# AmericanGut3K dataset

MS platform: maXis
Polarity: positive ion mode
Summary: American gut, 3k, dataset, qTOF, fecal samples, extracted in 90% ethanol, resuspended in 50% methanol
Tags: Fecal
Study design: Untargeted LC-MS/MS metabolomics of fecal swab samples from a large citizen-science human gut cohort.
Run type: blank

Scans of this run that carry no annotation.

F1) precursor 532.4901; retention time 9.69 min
msms = [(532.4853, 100), (82.9450, 44), (488.7461, 44), (484.9890, 37), (529.3458, 37), (133.0638, 32), (278.2629, 30), (473.3618, 29), (326.9852, 27), (512.9866, 26), (333.1664, 24), (177.1294, 23), (419.2434, 23), (488.3384, 23)]

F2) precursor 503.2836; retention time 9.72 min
msms = [(503.2808, 100), (501.3062, 11), (457.2895, 11), (501.3767, 10), (438.6587, 8), (276.1612, 7), (173.0737, 6), (89.0593, 6), (412.2750, 6), (457.2357, 6), (500.5085, 5), (399.2376, 5), (455.4042, 5), (500.3969, 5)]

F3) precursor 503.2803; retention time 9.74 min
msms = [(503.2824, 100), (457.2791, 14), (501.3185, 6), (482.8254, 5), (500.2459, 5), (438.1885, 4), (109.1022, 4), (346.9129, 4), (334.0292, 4), (203.1781, 4), (358.2191, 4), (501.3834, 4), (177.1091, 3), (417.1176, 3)]

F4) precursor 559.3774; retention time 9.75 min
msms = [(559.3849, 100), (515.3235, 15), (556.3740, 12), (556.4515, 7), (457.2869, 6), (557.4374, 5), (82.0336, 5), (221.1351, 4), (515.2607, 4), (557.5320, 4), (126.0639, 4), (271.2137, 4), (227.0970, 4), (313.2674, 4)]

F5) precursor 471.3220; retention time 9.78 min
msms = [(468.5422, 100), (381.6889, 31), (429.0110, 31), (469.2325, 31), (84.0431, 27), (469.3796, 23), (80.9467, 22), (245.0373, 22), (258.1430, 20), (283.1699, 20), (468.2307, 18), (468.3073, 18), (81.0686, 17), (102.9841, 17)]

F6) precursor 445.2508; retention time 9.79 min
msms = [(443.3392, 100), (399.2341, 55), (443.3000, 51), (283.1655, 26), (254.1392, 21), (353.2323, 19), (226.2455, 15), (245.1213, 12), (357.1823, 12), (108.0559, 12), (341.1611, 11), (350.0756, 10), (443.2593, 9), (425.2999, 8)]

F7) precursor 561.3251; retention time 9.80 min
msms = [(561.3271, 100), (559.3805, 92), (559.5171, 14), (515.3211, 10), (310.3120, 7), (175.1367, 5), (245.1118, 5), (253.1494, 4), (457.2751, 4), (515.2435, 4), (226.9411, 4), (113.0629, 3), (179.1140, 3), (495.3019, 3)]

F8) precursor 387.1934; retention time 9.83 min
msms = [(387.1985, 100), (385.2545, 24), (341.1905, 14), (342.1993, 8), (153.9544, 8), (385.2922, 7), (179.1390, 7), (317.1263, 6), (143.0505, 6), (182.8990, 6), (311.2318, 6), (227.1247, 5), (385.3523, 5), (147.0773, 5)]

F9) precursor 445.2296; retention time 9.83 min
msms = [(443.3357, 100), (443.2961, 54), (399.2314, 39), (428.9385, 15), (387.2219, 13), (206.1704, 13), (133.0866, 10), (205.1022, 10), (253.1349, 10), (334.9315, 10), (132.9828, 10), (443.1531, 10), (442.3656, 9), (241.1051, 8)]

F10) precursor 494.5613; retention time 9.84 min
msms = [(494.5672, 100), (439.3564, 4), (145.0887, 4), (407.9737, 4), (489.8048, 4), (492.5083, 4), (158.9649, 3), (272.9655, 3), (493.0026, 3), (183.2073, 3), (323.9425, 3), (406.7975, 2), (431.0169, 2), (492.5536, 2)]

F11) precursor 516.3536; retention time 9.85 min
msms = [(516.3581, 100), (273.2005, 17), (458.3447, 13), (266.2611, 12), (182.9822, 11), (191.0509, 11), (514.4457, 10), (514.2791, 10), (402.8653, 9), (115.0744, 9), (258.0103, 9), (434.9570, 8), (475.9837, 8), (457.3060, 8)]

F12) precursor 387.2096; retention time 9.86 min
msms = [(385.2892, 100), (341.1858, 39), (80.9487, 35), (184.0738, 30), (283.1440, 29), (277.1868, 25), (385.3324, 25), (342.1931, 24), (304.9767, 23), (172.0078, 19), (385.2014, 19)]
